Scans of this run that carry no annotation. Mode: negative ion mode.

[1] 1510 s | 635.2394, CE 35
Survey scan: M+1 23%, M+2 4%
268.2222 8
295.0675 100
296.2869 68
368.2316 2
400.2928 11
456.4177 3
460.3502 4
461.1013 6
502.1727 19
520.4751 3
536.2836 11
538.2143 22
556.2836 15
589.8922 19
592.3644 20
593.1710 3
617.9254 13

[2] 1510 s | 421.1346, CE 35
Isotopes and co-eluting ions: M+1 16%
267.0526 3
327.1011 4
357.1213 6
375.1125 100

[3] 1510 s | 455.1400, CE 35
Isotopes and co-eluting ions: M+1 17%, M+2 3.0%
295.1547 6
333.3315 2
339.2560 100
395.3121 3
409.2552 23
419.2224 2
437.0587 2
445.1551 2

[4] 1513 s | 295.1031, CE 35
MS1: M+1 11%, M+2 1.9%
86.9071 10
88.0697 8
88.9484 68
89.9852 29
94.9442 3
100.9374 51
101.9385 34
105.0228 2
112.9368 78
113.9613 76
114.9742 4
118.9024 100
119.9957 51
124.9300 8
126.1169 14
130.9612 29
131.9853 22
133.0613 10
133.9910 15
143.0858 55
144.0610 41
148.8314 5
150.0566 12
161.0685 23
161.9514 27
178.9678 27
180.0547 29
249.0614 3
250.0374 52
251.8408 4
265.8111 3
267.1385 2

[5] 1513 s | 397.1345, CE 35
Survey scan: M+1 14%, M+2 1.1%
112.9817 30
114.8394 3
124.8413 3
129.0291 15
156.9922 14
158.9417 3
160.9679 27
172.9058 4
174.9097 33
221.0559 100
264.8621 2
279.0086 5
291.1953 4
335.2083 27
337.1978 71
343.3506 4
351.1131 7
361.0459 8
379.2485 82

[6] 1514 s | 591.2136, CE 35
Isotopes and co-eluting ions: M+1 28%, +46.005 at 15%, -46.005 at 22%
279.0984 5
281.1158 26
295.1518 100
307.0638 5
363.1866 5
374.0770 6
374.9544 2
382.7018 7
391.0464 9
397.4549 5
419.1828 4
426.9396 3
429.1116 10
457.3052 5
471.3043 9
475.3592 4
476.7388 3
480.9489 11
483.4542 3
490.6620 8
501.5187 8
503.0969 9
527.2425 9
533.2955 3
543.2797 12
545.6016 3
547.2863 26
561.0405 2
563.6227 6
571.2881 6
574.3795 13

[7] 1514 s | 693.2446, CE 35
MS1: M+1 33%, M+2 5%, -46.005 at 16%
295.1530 5
397.1989 100
583.3989 3

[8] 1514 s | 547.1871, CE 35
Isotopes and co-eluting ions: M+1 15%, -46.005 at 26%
501.2727 100
529.2350 4

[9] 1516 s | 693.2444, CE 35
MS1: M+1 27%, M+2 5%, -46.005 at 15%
295.1258 5
397.2637 100
530.4865 2
675.3652 2

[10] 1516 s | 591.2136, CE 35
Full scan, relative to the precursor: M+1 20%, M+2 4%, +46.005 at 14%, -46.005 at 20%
280.9954 9
295.2331 100
341.3501 3
370.3983 3
388.4212 5
397.0552 3
398.1846 2
476.4311 2
499.0452 3
501.2864 11
502.5080 4
507.4952 2
545.4393 4
546.4348 3
547.5051 7
572.9788 3
573.6494 7

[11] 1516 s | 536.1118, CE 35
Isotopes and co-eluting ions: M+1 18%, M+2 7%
179.0349 3
197.0539 6
254.1764 13
272.0770 10
286.1785 2
288.1641 3
320.1334 5
323.2222 11
338.2192 4
341.1785 37
355.2117 3
373.2283 33
383.1185 19
389.1111 3
395.0496 5
401.1809 5
406.2919 3
407.2507 23
408.2410 4
426.3427 12
434.2704 3
435.3058 12
440.1005 6
449.1726 4
452.2549 35
458.2701 6
461.2690 8
466.4199 2
470.2418 91
474.2877 3
484.2436 27
492.0633 3
500.3245 5
502.1681 47
517.5852 2
518.2268 100

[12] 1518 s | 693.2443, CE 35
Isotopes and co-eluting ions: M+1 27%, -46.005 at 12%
295.1743 9
397.2084 100

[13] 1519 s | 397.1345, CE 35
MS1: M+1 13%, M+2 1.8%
112.9388 24
114.0717 6
114.9602 3
129.1404 5
138.9337 2
142.8638 3
156.9860 26
157.8836 13
160.9517 33
161.9834 5
170.8022 3
175.0240 44
176.0286 14
201.0183 3
202.0753 2
203.1367 3
221.1470 78
222.1884 43
236.0157 27
261.2725 5
262.1588 6
280.2777 5
291.1429 7
292.3207 3
295.0617 2
318.3560 3
321.2404 2
322.2397 3
335.1667 15
336.2448 38
337.1407 52
338.1487 54
361.2891 9
362.2655 10
379.2019 100
380.2899 83

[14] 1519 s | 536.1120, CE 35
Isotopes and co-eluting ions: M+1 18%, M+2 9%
197.0170 6
254.2302 13
265.9998 2
272.2402 7
286.0735 3
288.1149 2
320.1793 8
323.0872 14
338.0220 4
341.2575 37
357.3190 4
365.3535 2
373.1925 38
383.1357 23
389.0031 7
395.1030 9
401.2061 4
407.1545 37
408.2386 5
414.8424 5
417.3534 3
426.3237 11
433.3796 4
434.4236 5
435.3317 9
440.1059 6
451.6722 5
452.3523 38
458.0978 7
461.1404 7
466.1683 4
470.2219 100
484.2120 26
500.1155 6
502.2527 55
518.1268 87

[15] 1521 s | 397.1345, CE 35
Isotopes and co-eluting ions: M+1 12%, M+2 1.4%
112.8431 11
114.0424 29
118.0679 3
126.8748 4
128.9116 7
130.9552 3
156.9507 27
158.0099 4
159.0265 7
161.0305 17
161.9553 15
174.0435 2
175.0198 39
175.9612 12
202.8896 2
221.0573 100
222.1333 42
227.2009 3
235.9782 18
260.9951 4
261.9545 5
279.1831 5
280.2904 7
292.2251 3
318.1463 3
335.2115 50
336.1607 22
337.1365 48
338.1201 71
352.3563 9
353.1393 3
361.9752 22
379.2001 58
380.2450 90

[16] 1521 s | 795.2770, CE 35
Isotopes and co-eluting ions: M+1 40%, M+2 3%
397.1990 100
707.9879 3
771.6922 2

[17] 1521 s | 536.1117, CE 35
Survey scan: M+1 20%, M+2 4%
185.1848 3
197.1598 5
254.1525 18
272.1533 5
288.2401 3
304.1572 3
306.0905 2
320.0194 5
323.1317 17
326.1876 4
338.0240 3
341.2468 27
344.1364 2
355.1304 3
357.1656 4
373.2002 31
383.0704 17
389.2173 5
395.3097 4
401.1960 4
407.3104 27
408.3507 3
426.4402 6
433.2700 3
434.6761 7
435.3176 4
440.2125 5
452.2209 49
458.2801 8
461.1597 7
470.3209 100
484.2547 26
492.1441 4
500.1943 9
502.2938 64
518.2225 100

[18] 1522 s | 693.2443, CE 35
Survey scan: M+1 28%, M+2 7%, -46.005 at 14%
295.1915 17
296.2400 2
299.2390 4
309.8868 5
397.2877 100
398.1808 95
424.1229 3
437.2784 3
516.1946 7
560.3204 12
607.5964 4
610.2339 4
650.2607 2
652.3643 5
676.1896 5

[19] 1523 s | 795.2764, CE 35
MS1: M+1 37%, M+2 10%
397.2931 100

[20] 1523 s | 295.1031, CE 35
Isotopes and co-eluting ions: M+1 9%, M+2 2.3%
84.8960 3
86.0547 2
86.9178 5
87.8929 3
88.9023 46
89.9824 17
98.9297 4
100.9692 52
101.9398 29
112.9762 69
113.9216 37
118.9531 100
119.9251 41
124.9556 7
126.1311 5
130.9993 21
131.9321 16
132.9739 11
133.9247 23
142.9625 50
144.0114 30
148.9601 13
150.0077 5
160.8535 11
161.9627 31
179.0130 21
179.9993 26
216.1067 2
249.0220 9
250.1050 55
251.9277 3

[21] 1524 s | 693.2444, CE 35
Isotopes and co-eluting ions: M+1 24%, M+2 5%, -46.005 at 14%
295.2355 5
296.3382 3
308.9508 3
348.1058 10
359.6846 4
384.3658 3
397.2350 100
398.2181 100
468.2949 4
511.0867 3
531.0350 2
541.9503 3
606.7588 9
610.2511 5
648.2983 5
658.2411 3
660.2704 6
675.2957 6
676.2630 8

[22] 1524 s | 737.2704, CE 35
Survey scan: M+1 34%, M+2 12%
234.9413 3
295.0386 8
328.9066 2
338.7791 7
346.3907 6
373.1647 9
379.3182 5
395.2561 4
397.2823 100
442.0241 8
515.1022 2
560.9597 4
600.3679 11
608.4028 7
621.7108 5
631.2064 4
633.4394 5
639.2975 12
719.5132 6

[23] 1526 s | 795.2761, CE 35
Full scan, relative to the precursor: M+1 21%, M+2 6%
396.6589 3
397.2924 100
460.2003 3
558.2854 2
608.3132 3
720.8964 2

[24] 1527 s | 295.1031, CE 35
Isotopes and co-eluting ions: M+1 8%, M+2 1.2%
84.9812 7
86.9192 10
88.9078 85
89.9396 34
94.8641 5
95.9850 6
97.0590 3
98.9513 4
100.9361 89
101.9257 36
112.9323 98
113.9754 62
115.0713 4
116.0379 7
118.9411 100
120.0157 54
124.8486 8
125.8933 5
129.8625 3
131.0064 29
131.9925 24
133.0366 16
134.0096 18
142.9847 47
143.9312 48
150.0467 13
159.0822 5
161.1659 18
162.0193 36
179.0211 28
180.0673 13
250.0309 67
252.1939 3
278.0795 2
280.9619 2

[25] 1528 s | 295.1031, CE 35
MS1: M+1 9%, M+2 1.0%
86.9789 7
100.9660 48
112.9188 54
115.0569 2
118.9606 74
125.0247 7
130.9245 26
132.9587 17
142.9610 52
148.9125 13
161.0647 25
178.9745 28
249.1035 100

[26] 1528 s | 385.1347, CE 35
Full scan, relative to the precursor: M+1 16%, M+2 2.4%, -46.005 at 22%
339.1727 100

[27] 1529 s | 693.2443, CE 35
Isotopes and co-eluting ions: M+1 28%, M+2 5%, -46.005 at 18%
274.1815 3
295.0334 16
296.3030 8
304.2562 2
306.2790 2
370.3947 9
397.2517 87
398.2928 100
468.1623 2
489.8864 4
503.4024 2
560.2859 11
565.4812 3
591.4833 2
675.3067 3
676.1533 11

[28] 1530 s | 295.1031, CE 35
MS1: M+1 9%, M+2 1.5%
85.0510 2
87.0029 5
88.9265 45
94.9145 3
96.9653 3
100.9880 45
112.9238 79
118.9275 88
130.8730 30
132.9749 20
143.0275 41
148.9601 7
159.0106 2
161.0392 14
179.0146 26
249.1350 100

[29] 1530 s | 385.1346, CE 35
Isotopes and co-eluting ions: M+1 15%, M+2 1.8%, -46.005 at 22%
339.2119 100

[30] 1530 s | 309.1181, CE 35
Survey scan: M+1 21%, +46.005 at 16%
100.9025 5
112.9703 4
119.0326 6
129.0240 5
143.0061 8
145.9907 74
147.0720 5
161.0117 6
179.0567 7
217.1059 100
239.1200 6
243.1140 29
245.2063 49
248.9325 3
263.0330 37
273.1287 4
291.1083 5

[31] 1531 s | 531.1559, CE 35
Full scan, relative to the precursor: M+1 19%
295.0593 22
305.2855 16
337.2030 34
351.0018 67
395.1541 47
397.0947 81
399.1340 15
401.8853 28
413.1942 7
453.0756 16
479.2565 23
485.2131 21
486.0449 24
487.0209 99
495.0641 38
501.4659 19
511.3664 42
513.2557 100

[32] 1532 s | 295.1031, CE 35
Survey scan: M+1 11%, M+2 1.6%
85.0790 3
86.9206 8
88.9708 65
95.0237 3
101.0157 58
112.9849 73
115.0125 3
118.9541 90
124.9636 9
130.9231 35
133.0139 27
143.0083 52
161.0039 27
175.1242 2
178.9604 21
181.0629 3
249.1439 100
250.9709 3

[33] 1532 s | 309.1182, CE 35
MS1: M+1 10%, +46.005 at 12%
100.9727 4
112.9794 5
115.0525 2
118.9369 7
128.9151 4
131.0524 3
143.0498 9
146.0650 85
147.1248 7
159.1790 2
160.8825 4
178.9830 4
211.2016 2
217.0964 100
239.1443 4
243.2085 26
245.1292 52
249.0331 2
263.1113 45
273.0864 5
291.1081 6

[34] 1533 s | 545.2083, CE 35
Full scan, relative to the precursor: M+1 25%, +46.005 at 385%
292.1372 17
306.2068 26
345.3349 46
351.2009 20
365.9380 28
378.7950 21
390.3857 22
424.3189 20
450.5175 38
477.2112 8
483.4590 10
497.4135 17
498.9501 35
501.3171 100
527.3566 63
528.3480 18
535.8857 47

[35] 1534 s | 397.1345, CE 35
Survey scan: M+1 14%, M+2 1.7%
112.9647 18
122.9269 2
125.0805 2
129.0325 8
142.9798 7
156.9478 16
159.0326 3
160.8714 13
174.9430 36
221.0846 95
261.2565 3
263.1514 3
279.2232 10
335.1394 19
337.2479 62
351.1251 4
360.9556 4
379.2688 100

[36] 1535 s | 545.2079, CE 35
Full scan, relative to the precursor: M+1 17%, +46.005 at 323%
231.1179 13
307.2688 36
349.9443 24
381.0328 19
450.3111 28
453.3128 21
483.5075 5
499.3339 24
501.5184 21
507.3839 52
525.1887 32
527.1552 100

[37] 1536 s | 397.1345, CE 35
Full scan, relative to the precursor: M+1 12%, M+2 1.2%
112.9454 13
129.0775 5
145.0427 2
155.1421 2
156.9734 13
160.9312 17
172.9934 4
174.9875 36
191.0914 2
200.8577 3
221.1763 89
261.1354 7
263.0673 6
279.0792 9
321.1714 2
335.2350 22
337.2435 54
351.1443 3
353.3001 4
361.1681 3
379.2718 100

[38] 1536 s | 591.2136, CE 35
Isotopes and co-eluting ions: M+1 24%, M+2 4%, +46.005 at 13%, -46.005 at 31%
259.1689 2
281.1394 3
295.1812 100
397.1902 3
400.8905 2
414.8986 2
426.1771 2
427.3597 4
507.1302 5
546.3043 3
555.1954 3
561.6608 2

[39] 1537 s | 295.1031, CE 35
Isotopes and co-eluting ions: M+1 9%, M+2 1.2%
251.1456 100

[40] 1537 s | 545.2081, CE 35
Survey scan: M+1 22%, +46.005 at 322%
174.8622 26
304.0943 48
330.7402 9
353.0562 7
361.6535 26
374.8918 12
383.1031 55
390.0524 51
397.1259 9
400.7632 10
430.1137 22
449.3954 23
474.1666 39
484.9456 17
499.2441 29
501.2828 11
507.1362 100
525.4538 76
526.3576 10
527.3737 47
535.4572 32

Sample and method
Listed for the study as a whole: Petroselinum crispum, blank sample
Acquired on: LTQ-FT (Thermo Fisher Scientific)
Sample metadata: treatment: cultivation shelf grown; organism: Petroselinum crispum; tissue: shoot
Dataset: LC-MS analysis of parsley
